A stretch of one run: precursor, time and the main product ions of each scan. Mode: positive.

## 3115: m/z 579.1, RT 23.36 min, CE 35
- 561.2	100
- 177.1	90
- 367.3	57
- 385.1	38
- 560.5	26
- 411.2	23
- 547.5	10
- 393.3	9
- 431.2	8
- 549.5	7
- 417.3	6
- 324.3	6
- 195.3	6
- 525.1	6

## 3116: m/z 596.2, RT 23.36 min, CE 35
- 560.9	100
- 177.1	27
- 385.1	21
- 411.1	13
- 367.1	12
- 578.8	9
- 578.0	5
- 384.4	3
- 402.8	2
- 518.9	2
- 393.1	2
- 559.4	1

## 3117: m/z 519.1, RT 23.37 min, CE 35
- 271.2	100
- 272.1	14
- 433.0	4

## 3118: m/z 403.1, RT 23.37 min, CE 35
- 385.3	100
- 367.2	38
- 384.6	22
- 281.0	7
- 283.4	4
- 362.8	4
- 240.2	4
- 266.2	3
- 349.0	3
- 151.2	2
- 387.8	2
- 304.4	2
- 237.3	2
- 325.1	2

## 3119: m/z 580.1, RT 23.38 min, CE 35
- 561.0	100
- 177.2	86
- 367.2	62
- 385.0	36
- 410.8	17
- 393.3	14
- 562.0	13
- 519.2	7
- 368.2	6
- 178.2	6
- 386.0	5
- 549.5	4
- 569.9	4
- 195.2	3

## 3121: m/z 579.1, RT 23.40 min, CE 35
- 561.0	100
- 177.1	86
- 367.2	75
- 385.1	24
- 519.4	13
- 410.8	11
- 547.4	9
- 328.9	8
- 550.3	8
- 185.1	8
- 381.4	8
- 295.3	7
- 335.4	6
- 458.0	6

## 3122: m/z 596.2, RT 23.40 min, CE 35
- 560.9	100
- 385.0	28
- 177.1	24
- 367.2	14
- 578.7	11
- 411.1	11
- 578.0	7
- 559.8	3
- 393.3	3
- 519.2	3
- 402.7	2
- 383.2	2
- 558.5	1

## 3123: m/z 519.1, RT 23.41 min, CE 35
- 271.2	100
- 272.1	12
- 433.0	4

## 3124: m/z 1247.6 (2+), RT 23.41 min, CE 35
- 939.3	100
- 439.3	65
- 759.0	50
- 600.9	50
- 597.4	48
- 421.4	47
- 615.2	47
- 583.3	39
- 777.0	32
- 741.3	30
- 565.2	29
- 457.2	25
- 633.1	23
- 1101.4	23

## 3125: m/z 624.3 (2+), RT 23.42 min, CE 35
- 470.2	100
- 607.5	84
- 551.0	55
- 543.1	54
- 413.2	53
- 939.1	34
- 959.1	31
- 461.0	26
- 380.1	25
- 763.2	23
- 813.2	22
- 601.0	19
- 395.3	15
- 593.3	14

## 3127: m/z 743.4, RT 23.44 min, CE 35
- 725.1	100
- 321.0	86
- 338.9	84
- 357.2	75
- 303.1	60
- 707.3	50
- 563.1	43
- 275.3	26
- 356.6	25
- 694.2	21
- 545.2	20
- 387.1	19
- 285.2	18
- 368.9	18

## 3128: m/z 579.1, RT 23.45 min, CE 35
- 561.0	100
- 367.1	80
- 385.0	54
- 177.1	47
- 411.1	28
- 549.6	17
- 368.3	15
- 569.4	12
- 397.2	11
- 467.5	10
- 393.2	10
- 521.8	9
- 415.5	7
- 271.5	7

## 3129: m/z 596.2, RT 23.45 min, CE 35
- 561.0	100
- 177.2	37
- 385.0	37
- 367.2	19
- 411.2	15
- 560.3	14
- 578.8	11
- 578.1	5
- 410.5	4
- 519.0	3
- 402.8	3
- 577.2	2
- 559.1	1
- 393.1	1

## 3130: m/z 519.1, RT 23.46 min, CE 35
- 271.1	100
- 272.1	12
- 433.1	3

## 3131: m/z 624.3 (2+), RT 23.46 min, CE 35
- 607.4	100
- 413.3	58
- 470.0	44
- 551.2	25
- 543.1	19
- 395.4	19
- 411.3	13
- 461.0	12
- 379.8	12
- 777.0	11
- 593.4	10
- 763.2	9
- 813.2	9
- 195.2	9

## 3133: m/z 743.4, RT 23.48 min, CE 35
- 357.1	100
- 724.8	94
- 321.1	71
- 339.0	46
- 303.2	45
- 725.5	39
- 563.1	37
- 275.2	34
- 369.2	33
- 694.0	29
- 707.4	29
- 519.0	20
- 257.2	20
- 527.1	17

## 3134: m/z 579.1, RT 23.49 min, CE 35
- 367.3	100
- 561.0	91
- 177.1	83
- 411.3	43
- 550.1	40
- 548.6	30
- 556.3	30
- 547.4	29
- 480.6	23
- 273.2	23
- 385.0	22
- 562.1	21
- 555.4	20
- 545.4	19

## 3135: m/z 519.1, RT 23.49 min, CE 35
- 271.2	100
- 272.2	14
- 433.0	4

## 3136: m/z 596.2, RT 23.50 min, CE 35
- 561.1	100
- 177.1	36
- 385.0	24
- 560.4	21
- 411.1	16
- 578.6	12
- 367.0	11
- 577.9	8
- 410.5	3
- 383.5	2
- 519.2	2
- 402.7	2
- 195.1	2
- 434.3	1

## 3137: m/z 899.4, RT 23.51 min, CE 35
- 750.3	100
- 768.2	55
- 751.4	35
- 881.3	21
- 769.3	21
- 564.3	14
- 582.3	12
- 882.3	6
- 724.3	5
- 740.2	5
- 318.4	3
- 722.3	3
- 565.3	3
- 863.6	3

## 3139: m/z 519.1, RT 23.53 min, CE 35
- 271.2	100
- 272.2	12
- 433.1	4

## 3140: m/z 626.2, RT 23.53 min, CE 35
- 607.4	100
- 415.1	88
- 413.2	66
- 590.9	53
- 608.4	46
- 181.1	38
- 414.4	32
- 432.6	31
- 397.2	24
- 593.3	19
- 177.2	18
- 207.2	17
- 395.3	16
- 396.5	12

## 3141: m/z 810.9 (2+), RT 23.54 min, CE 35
- 736.7	100
- 680.1	58
- 1164.6	20
- 737.7	18
- 666.8	14
- 681.1	13
- 788.2	12
- 1165.7	11
- 723.1	11
- 665.8	10
- 1065.6	8
- 1221.6	8
- 722.5	7
- 1222.7	5

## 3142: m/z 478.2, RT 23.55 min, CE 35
- 195.1	100
- 443.0	99
- 249.0	79
- 425.0	68
- 407.2	46
- 231.1	46
- 381.2	18
- 303.2	18
- 213.1	9
- 321.2	9
- 444.1	8
- 177.2	7
- 426.1	6
- 196.2	5

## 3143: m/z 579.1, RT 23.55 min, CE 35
- 273.3	100
- 367.2	92
- 569.8	59
- 561.0	53
- 525.1	47
- 547.4	38
- 549.8	37
- 551.5	36
- 520.7	31
- 543.2	24
- 334.9	18
- 315.3	18
- 465.4	18
- 492.3	13

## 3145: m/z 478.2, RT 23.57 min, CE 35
- 195.2	100
- 249.0	72
- 443.1	69
- 425.0	64
- 231.1	47
- 407.1	44
- 303.2	17
- 381.2	15
- 442.4	14
- 213.1	11
- 321.2	10
- 426.0	8
- 135.1	7
- 177.3	7

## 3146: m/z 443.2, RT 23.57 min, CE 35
- 425.2	100
- 249.0	62
- 231.1	32
- 424.6	22
- 407.2	22
- 295.0	12
- 195.1	11
- 213.1	11
- 381.3	10
- 127.1	9
- 303.1	7
- 293.0	7
- 259.2	6
- 183.1	3

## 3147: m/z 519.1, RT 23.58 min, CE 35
- 271.1	100
- 272.2	13
- 433.0	5
- 434.1	1

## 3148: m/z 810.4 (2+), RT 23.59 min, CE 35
- 737.1	100
- 736.4	83
- 679.9	62
- 680.6	60
- 666.1	27
- 1164.7	24
- 722.7	23
- 1165.7	20
- 788.2	16
- 1221.7	14
- 1065.6	13
- 727.7	12
- 789.2	11
- 1066.6	10

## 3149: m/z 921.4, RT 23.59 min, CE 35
- 904.7	100
- 443.0	34
- 496.5	29
- 868.8	28
- 425.2	25
- 271.3	21
- 761.3	15
- 631.2	12
- 591.2	11
- 902.4	10
- 746.2	9

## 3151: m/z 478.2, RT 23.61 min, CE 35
- 195.2	100
- 443.0	94
- 249.0	76
- 425.1	56
- 407.2	48
- 231.0	48
- 381.2	16
- 303.3	15
- 321.1	12
- 424.4	11
- 213.1	9
- 177.2	8
- 444.2	7
- 426.2	6

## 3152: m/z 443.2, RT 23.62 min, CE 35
- 425.1	100
- 249.0	50
- 231.0	30
- 407.2	19
- 195.2	9
- 381.2	7
- 213.0	7
- 127.1	5
- 426.1	4
- 183.1	3
- 303.0	3
- 135.3	2
- 295.0	2
- 389.2	2

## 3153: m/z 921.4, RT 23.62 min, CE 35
- 623.6	100
- 821.2	96
- 553.7	82
- 443.3	82
- 543.4	55
- 425.3	48
- 903.4	40
- 572.3	40
- 309.2	40
- 653.6	38
- 673.1	30
- 888.4	27
- 461.1	23
- 381.2	18

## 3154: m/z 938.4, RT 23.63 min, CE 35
- 631.2	100
- 435.3	26
- 775.3	19
- 613.3	18
- 437.7	18
- 425.2	14
- 457.4	11
- 401.2	10
- 431.3	10
- 776.7	10
- 919.1	8
- 391.1	8
- 536.0	7
- 595.8	7

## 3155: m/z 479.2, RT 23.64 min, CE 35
- 443.1	100
- 195.2	99
- 249.0	77
- 425.1	59
- 231.0	51
- 407.1	33
- 381.2	15
- 444.1	15
- 303.1	14
- 442.4	14
- 426.0	13
- 321.2	11
- 408.2	11
- 424.4	11

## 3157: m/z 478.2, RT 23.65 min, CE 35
- 195.2	100
- 443.0	84
- 249.0	65
- 425.1	40
- 231.0	39
- 407.1	39
- 424.5	15
- 381.2	13
- 321.0	12
- 303.2	11
- 213.2	8
- 444.1	8
- 177.3	7
- 135.1	6

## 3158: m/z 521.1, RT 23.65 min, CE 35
- 273.2	100
- 271.1	69
- 503.1	64
- 315.2	43
- 485.1	38
- 381.1	33
- 297.2	24
- 339.1	21
- 272.4	14
- 195.1	12
- 383.2	10
- 504.2	10
- 433.2	5
- 274.3	5

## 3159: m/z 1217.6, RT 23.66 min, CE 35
- 583.2	100
- 439.3	95
- 763.2	73
- 601.1	70
- 907.3	69
- 777.4	62
- 758.8	62
- 909.1	60
- 456.7	59
- 421.5	57
- 969.9	56
- 595.1	54
- 776.8	51
- 437.4	49

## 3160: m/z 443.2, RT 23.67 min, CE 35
- 425.2	100
- 249.0	71
- 231.1	27
- 424.5	21
- 407.3	15
- 127.2	14
- 195.1	9
- 399.2	8
- 213.1	6
- 295.0	6
- 381.0	6
- 303.3	5
- 285.1	5
- 135.1	4

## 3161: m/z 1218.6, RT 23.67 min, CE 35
- 777.2	100
- 583.1	99
- 759.0	90
- 601.1	69
- 439.4	66
- 421.4	51
- 909.3	47
- 615.2	43
- 741.3	36
- 457.5	30
- 764.1	30
- 758.2	29
- 547.5	28
- 437.3	27

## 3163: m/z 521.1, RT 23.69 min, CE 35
- 273.2	100
- 503.1	69
- 315.2	42
- 485.1	42
- 271.2	39
- 381.2	32
- 297.1	24
- 339.2	22
- 195.1	13
- 383.1	11
- 272.2	8
- 504.1	8
- 467.1	5
- 274.1	4

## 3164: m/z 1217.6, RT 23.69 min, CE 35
- 631.0	100
- 908.3	87
- 907.2	80
- 775.3	70
- 437.2	55
- 762.9	50
- 1054.2	47
- 595.2	47
- 596.3	44
- 419.3	41
- 776.2	39
- 909.3	39
- 906.6	36
- 456.2	34

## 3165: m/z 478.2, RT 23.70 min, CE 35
- 195.1	100
- 442.9	66
- 249.0	45
- 231.0	34
- 425.2	32
- 407.2	23
- 424.5	11
- 381.3	10
- 303.2	9
- 321.1	9
- 213.1	8
- 444.0	7
- 177.3	7
- 408.3	6

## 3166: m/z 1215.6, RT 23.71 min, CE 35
- 907.1	100
- 437.4	87
- 631.2	78
- 595.4	74
- 419.3	70
- 613.3	51
- 970.1	43
- 908.7	26
- 762.6	23
- 1053.2	22
- 455.3	22
- 559.5	20
- 1068.5	20
- 1052.5	19

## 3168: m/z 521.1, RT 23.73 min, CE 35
- 273.2	100
- 503.1	68
- 271.1	53
- 315.2	43
- 381.1	37
- 485.2	36
- 339.2	24
- 297.2	24
- 195.1	15
- 383.2	13
- 272.4	13
- 504.1	8
- 274.3	5
- 486.1	4

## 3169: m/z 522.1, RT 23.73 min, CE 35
- 273.2	100
- 503.1	79
- 315.2	48
- 485.1	39
- 381.1	32
- 297.1	26
- 504.1	20
- 339.1	20
- 274.2	15
- 383.2	12
- 486.1	11
- 195.2	10
- 382.2	8
- 272.2	8

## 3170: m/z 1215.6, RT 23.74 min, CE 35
- 907.3	100
- 763.0	82
- 775.3	80
- 595.2	67
- 612.9	66
- 631.2	63
- 437.5	58
- 419.3	31
- 1181.6	30
- 1052.6	28
- 407.4	27
- 447.9	27
- 1165.2	22
- 743.1	22

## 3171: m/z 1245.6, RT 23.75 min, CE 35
- 937.1	100
- 631.1	79
- 793.2	73
- 437.2	67
- 595.3	62
- 775.1	59
- 419.4	42
- 1099.1	36
- 1083.0	36
- 455.2	34
- 613.4	24
- 811.2	23
- 938.8	22
- 599.1	16

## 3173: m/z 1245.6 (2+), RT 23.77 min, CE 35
- 937.0	100
- 437.2	75
- 595.3	56
- 793.2	56
- 631.3	48
- 419.4	44
- 1099.2	43
- 613.4	38
- 775.3	36
- 1083.1	33
- 455.2	31
- 938.9	30
- 739.1	21
- 599.0	19

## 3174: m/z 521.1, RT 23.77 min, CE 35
- 271.2	100
- 273.2	75
- 503.1	44
- 315.2	28
- 485.1	25
- 381.1	19
- 272.2	18
- 297.2	17
- 339.2	14
- 195.2	8
- 383.2	6
- 504.1	4
- 274.2	4
- 475.1	3

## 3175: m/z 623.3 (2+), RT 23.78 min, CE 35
- 469.1	100
- 550.0	55
- 937.1	46
- 775.1	33
- 761.1	30
- 599.1	30
- 542.1	22
- 460.0	22
- 811.1	22
- 379.1	22
- 397.1	15
- 957.1	13
- 455.2	13
- 460.9	12

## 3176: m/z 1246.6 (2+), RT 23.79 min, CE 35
- 937.2	100
- 775.1	61
- 437.4	59
- 631.1	47
- 595.3	42
- 793.0	41
- 1083.1	32
- 1099.2	31
- 419.4	30
- 455.2	29
- 938.5	26
- 613.1	22
- 811.1	19
- 756.9	17

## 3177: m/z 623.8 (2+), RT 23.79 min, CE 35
- 469.2	100
- 550.2	52
- 607.3	43
- 542.1	37
- 937.0	33
- 775.0	25
- 413.2	22
- 460.1	21
- 461.2	18
- 811.1	17
- 761.1	16
- 379.1	14
- 599.1	14
- 470.3	14

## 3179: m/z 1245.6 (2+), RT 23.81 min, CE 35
- 937.1	100
- 437.3	72
- 775.0	71
- 631.2	53
- 595.3	48
- 613.2	44
- 1099.1	43
- 419.5	38
- 793.4	38
- 455.2	34
- 938.8	33
- 792.7	30
- 1082.9	28
- 739.2	24

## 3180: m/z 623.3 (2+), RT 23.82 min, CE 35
- 469.1	100
- 937.1	55
- 550.1	45
- 775.1	31
- 599.1	30
- 761.1	26
- 541.9	22
- 811.3	22
- 379.1	20
- 460.0	19
- 397.0	18
- 461.0	16
- 455.4	14
- 282.4	9

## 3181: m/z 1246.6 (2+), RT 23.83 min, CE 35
- 937.1	100
- 775.0	68
- 631.1	63
- 437.3	55
- 793.1	54
- 595.3	46
- 419.5	38
- 938.2	34
- 1099.1	32
- 1082.9	26
- 939.1	25
- 739.1	21
- 599.2	20
- 613.3	20

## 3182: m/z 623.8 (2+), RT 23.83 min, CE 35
- 469.2	100
- 607.4	62
- 550.1	44
- 413.3	35
- 937.1	31
- 542.0	29
- 599.2	23
- 379.2	23
- 775.2	20
- 460.1	19
- 761.0	18
- 397.3	16
- 395.4	15
- 811.1	12

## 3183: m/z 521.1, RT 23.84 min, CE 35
- 271.2	100
- 273.2	32
- 272.2	17
- 503.1	14
- 315.2	8
- 485.2	7
- 381.2	6
- 297.1	5
- 475.2	3
- 339.2	3
- 433.1	3
- 195.2	2
- 504.3	2
- 383.2	2

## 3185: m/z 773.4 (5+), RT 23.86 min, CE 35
- 942.0	100
- 930.1	19
- 941.3	14
- 753.7	12
- 905.1	7
- 929.4	6
- 938.1	5
- 935.1	4
- 939.1	3
- 924.0	2
- 917.1	2
- 895.4	2
- 905.9	2
- 924.7	2

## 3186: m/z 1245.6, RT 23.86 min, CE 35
- 937.1	100
- 437.3	75
- 595.4	61
- 793.2	56
- 775.1	53
- 630.9	39
- 455.1	36
- 419.4	27
- 939.0	26
- 1083.0	26
- 811.0	25
- 1221.0	24
- 1099.0	23
- 980.7	20

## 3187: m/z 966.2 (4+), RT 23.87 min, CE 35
- 920.0	100
- 1216.4	91
- 1255.0	50
- 941.4	33
- 1215.5	25
- 1154.0	24
- 1250.3	23
- 1201.5	21
- 942.4	21
- 1182.6	18
- 950.8	18
- 1245.6	17
- 1209.9	17
- 1207.2	17

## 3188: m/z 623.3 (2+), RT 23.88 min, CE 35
- 469.1	100
- 607.5	49
- 550.1	45
- 775.1	37
- 411.3	33
- 937.1	31
- 761.2	27
- 542.0	27
- 413.4	25
- 397.2	23
- 460.3	23
- 381.0	17
- 581.3	17
- 379.0	16

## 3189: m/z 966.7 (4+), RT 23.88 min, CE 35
- 1216.9	100
- 1216.1	84
- 941.4	69
- 920.3	64
- 1255.0	48
- 950.8	46
- 919.6	42
- 1256.0	36
- 1207.0	29
- 1154.9	27
- 935.1	26
- 1210.3	25
- 1250.0	23
- 1201.5	23

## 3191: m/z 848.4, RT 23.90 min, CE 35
- 605.2	100
- 587.2	52
- 569.0	22
- 357.2	15
- 338.9	15
- 321.1	13
- 551.3	13
- 473.2	10
- 303.1	9
- 275.2	7
- 550.7	6
- 533.2	6
- 813.2	4
- 327.1	4

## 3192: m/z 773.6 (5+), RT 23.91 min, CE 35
- 942.0	100
- 941.2	11
- 929.5	10
- 930.2	10
- 938.4	8
- 753.6	7
- 905.1	5
- 923.9	4
- 934.8	3
- 754.3	2
- 934.0	2
- 937.2	2
- 943.4	2
- 935.6	2

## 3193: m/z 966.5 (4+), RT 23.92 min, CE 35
- 1216.6	100
- 919.7	86
- 1215.8	83
- 1254.8	54
- 941.7	53
- 1201.6	47
- 1207.1	32
- 913.1	32
- 951.1	30
- 1245.6	30
- 940.9	30
- 1255.7	29
- 1206.3	28
- 934.3	26

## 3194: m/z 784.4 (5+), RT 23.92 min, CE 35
- 956.2	100
- 943.8	12
- 944.5	9
- 765.1	6
- 955.4	5
- 938.2	5
- 952.5	4
- 948.7	4
- 951.8	3
- 919.4	3
- 949.7	3
- 918.8	2
- 931.4	2
- 905.4	2

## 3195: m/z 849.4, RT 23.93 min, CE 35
- 605.1	100
- 587.1	47
- 551.2	27
- 606.3	27
- 588.1	22
- 357.1	16
- 321.0	15
- 339.1	14
- 569.1	14
- 473.2	12
- 275.3	7
- 303.2	7
- 570.3	6
- 533.3	5

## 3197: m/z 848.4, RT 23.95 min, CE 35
- 605.1	100
- 587.2	70
- 551.1	24
- 569.1	19
- 339.1	15
- 303.0	15
- 357.2	14
- 321.1	13
- 473.3	10
- 606.4	8
- 813.0	7
- 455.2	6
- 275.4	6
- 257.2	5

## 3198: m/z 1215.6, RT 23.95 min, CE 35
- 437.4	100
- 763.0	78
- 907.2	71
- 419.4	64
- 595.2	62
- 631.2	59
- 1052.9	55
- 775.3	49
- 774.7	35
- 455.1	31
- 612.8	24
- 937.0	23
- 607.5	17
- 1069.2	16

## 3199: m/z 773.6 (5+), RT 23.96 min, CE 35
- 942.3	100
- 941.4	54
- 929.5	14
- 930.2	14
- 753.9	11
- 904.9	9
- 938.4	8
- 923.9	7
- 937.7	5
- 934.8	5
- 906.0	4
- 730.6	4
- 920.2	3
- 747.8	2

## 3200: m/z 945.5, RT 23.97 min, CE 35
- 421.4	100
- 439.4	99
- 615.3	88
- 597.3	67
- 797.1	40
- 457.4	34
- 599.1	33
- 423.4	29
- 579.4	28
- 798.2	27
- 441.4	26
- 600.2	22
- 571.2	20
- 403.5	17

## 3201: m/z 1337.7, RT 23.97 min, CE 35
- 1191.1	100
- 599.2	51
- 441.4	48
- 423.5	46
- 581.2	27
- 617.2	24
- 1307.8	12
- 1190.2	8
- 635.2	7
- 1262.7	7
- 883.1	7
- 1174.9	6
- 582.7	6
- 515.2	6

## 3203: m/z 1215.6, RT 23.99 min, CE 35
- 775.0	100
- 907.2	94
- 437.4	92
- 595.3	89
- 630.8	63
- 1052.8	63
- 909.0	49
- 419.2	45
- 613.4	39
- 763.1	38
- 1069.1	37
- 455.2	32
- 631.5	22
- 581.3	21

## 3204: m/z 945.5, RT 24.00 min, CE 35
- 421.4	100
- 439.3	94
- 615.2	72
- 597.3	53
- 797.2	47
- 599.2	43
- 798.3	28
- 423.4	23
- 457.3	23
- 441.3	22
- 600.3	20
- 579.3	20
- 571.3	20
- 617.0	19

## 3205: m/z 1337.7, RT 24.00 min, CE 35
- 1191.1	100
- 599.7	47
- 423.5	45
- 581.4	37
- 617.0	35
- 599.1	31
- 797.2	25
- 1219.5	24
- 441.6	19
- 781.1	15
- 925.0	14
- 605.2	13
- 1173.0	12
- 440.9	10

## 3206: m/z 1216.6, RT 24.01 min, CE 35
- 907.0	100
- 631.1	83
- 437.3	80
- 1053.2	78
- 909.0	67
- 763.0	63
- 419.4	56
- 775.1	56
- 613.2	55
- 455.1	43
- 595.5	28
- 1068.9	28
- 936.9	27
- 601.1	22

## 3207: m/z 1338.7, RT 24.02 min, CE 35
- 1191.0	100
- 599.4	94
- 423.4	49
- 441.4	39
- 617.2	29
- 581.4	23
- 1192.0	21
- 853.2	13
- 600.5	11
- 605.0	9
- 551.2	9
- 405.6	7
- 618.1	7
- 797.2	7

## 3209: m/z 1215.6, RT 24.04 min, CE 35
- 907.0	100
- 437.5	80
- 419.3	77
- 595.3	75
- 775.2	64
- 455.2	61
- 631.4	55
- 909.1	50
- 1053.1	41
- 599.4	39
- 763.3	35
- 1069.3	31
- 630.7	31
- 613.2	29

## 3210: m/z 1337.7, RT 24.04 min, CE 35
- 1191.0	100
- 599.3	59
- 423.4	43
- 581.5	42
- 441.4	35
- 1264.1	23
- 797.4	19
- 1307.3	18
- 1309.3	18
- 699.2	14
- 617.4	13
- 1314.8	13
- 405.5	12
- 457.1	11

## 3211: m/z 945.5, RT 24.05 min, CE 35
- 615.2	100
- 439.4	97
- 421.4	89
- 597.3	68
- 798.2	44
- 599.4	39
- 441.3	38
- 423.4	29
- 403.3	26
- 598.6	24
- 600.2	23
- 797.1	22
- 579.4	22
- 457.2	18

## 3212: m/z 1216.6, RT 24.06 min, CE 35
- 907.2	100
- 437.4	93
- 419.4	48
- 1053.1	46
- 613.0	41
- 763.1	40
- 595.2	38
- 630.9	36
- 775.3	35
- 581.2	29
- 908.8	27
- 455.3	25
- 909.7	22
- 1068.9	22

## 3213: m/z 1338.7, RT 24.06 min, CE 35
- 1191.3	100
- 617.0	62
- 599.3	51
- 441.1	42
- 797.4	41
- 581.5	35
- 423.5	30
- 1192.3	26
- 852.9	24
- 1316.1	16
- 582.5	13
- 596.9	13
- 635.0	12
- 424.2	11

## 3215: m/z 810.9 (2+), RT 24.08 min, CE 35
- 736.4	100
- 737.1	83
- 679.9	53
- 680.6	39
- 1164.6	30
- 666.1	29
- 788.1	24
- 1165.6	18
- 722.6	17
- 1221.7	15
- 727.8	10
- 1065.5	10
- 793.6	10
- 667.1	9

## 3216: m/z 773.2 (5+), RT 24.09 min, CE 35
- 941.9	100
- 929.9	20
- 941.3	14
- 753.6	10
- 905.1	7
- 938.0	6
- 938.9	4
- 934.3	3
- 929.3	3
- 935.1	3
- 917.2	2
- 748.5	2
- 895.2	2
- 923.9	2

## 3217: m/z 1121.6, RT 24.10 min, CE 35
- 1065.8	100
- 581.4	35
- 423.5	31
- 599.4	29
- 1105.8	24
- 441.5	13
- 1102.6	13
- 994.6	9
- 1037.7	7
- 1044.5	7
- 585.3	6
- 967.1	6
- 1045.4	5
- 603.3	5

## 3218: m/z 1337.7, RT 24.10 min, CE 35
- 1189.2	100
- 1191.1	63
- 1190.2	39
- 581.5	28
- 1253.6	26
- 423.1	26
- 616.0	25
- 599.3	24
- 424.3	22
- 925.0	22
- 998.3	21
- 1154.9	21
- 816.1	21
- 832.6	14

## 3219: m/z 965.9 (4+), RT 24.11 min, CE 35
- 919.8	100
- 1206.9	83
- 1255.3	81
- 1216.5	79
- 1215.7	74
- 941.5	57
- 1217.3	52
- 951.1	42
- 1154.2	33
- 1183.1	32
- 1254.5	31
- 936.7	30
- 1245.7	24
- 921.6	23

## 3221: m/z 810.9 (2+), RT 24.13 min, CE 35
- 736.4	100
- 680.1	98
- 737.1	89
- 1164.6	30
- 722.6	29
- 788.2	27
- 681.1	19
- 666.5	17
- 665.9	15
- 1065.6	15
- 1165.6	15
- 1221.6	13
- 1222.6	10
- 738.1	10

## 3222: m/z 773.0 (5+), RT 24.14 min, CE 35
- 941.9	100
- 941.2	13
- 930.0	13
- 929.4	9
- 905.1	8
- 938.4	6
- 754.1	6
- 753.4	5
- 937.3	5
- 934.3	4
- 906.1	3
- 931.0	2
- 943.3	2
- 923.8	2

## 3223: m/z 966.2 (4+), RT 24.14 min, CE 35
- 1255.0	100
- 1216.0	84
- 919.7	60
- 920.6	55
- 1207.0	52
- 1217.2	48
- 1255.9	43
- 941.2	28
- 1183.4	26
- 1201.2	23
- 937.6	22
- 934.8	22
- 1153.7	22
- 1208.1	22

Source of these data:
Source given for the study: Glycine max
MS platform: LTQ-FT (Thermo Fisher Scientific)
Run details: organism: Glycine max; tissue: green seed; cultivar: Koitozairai
Dataset: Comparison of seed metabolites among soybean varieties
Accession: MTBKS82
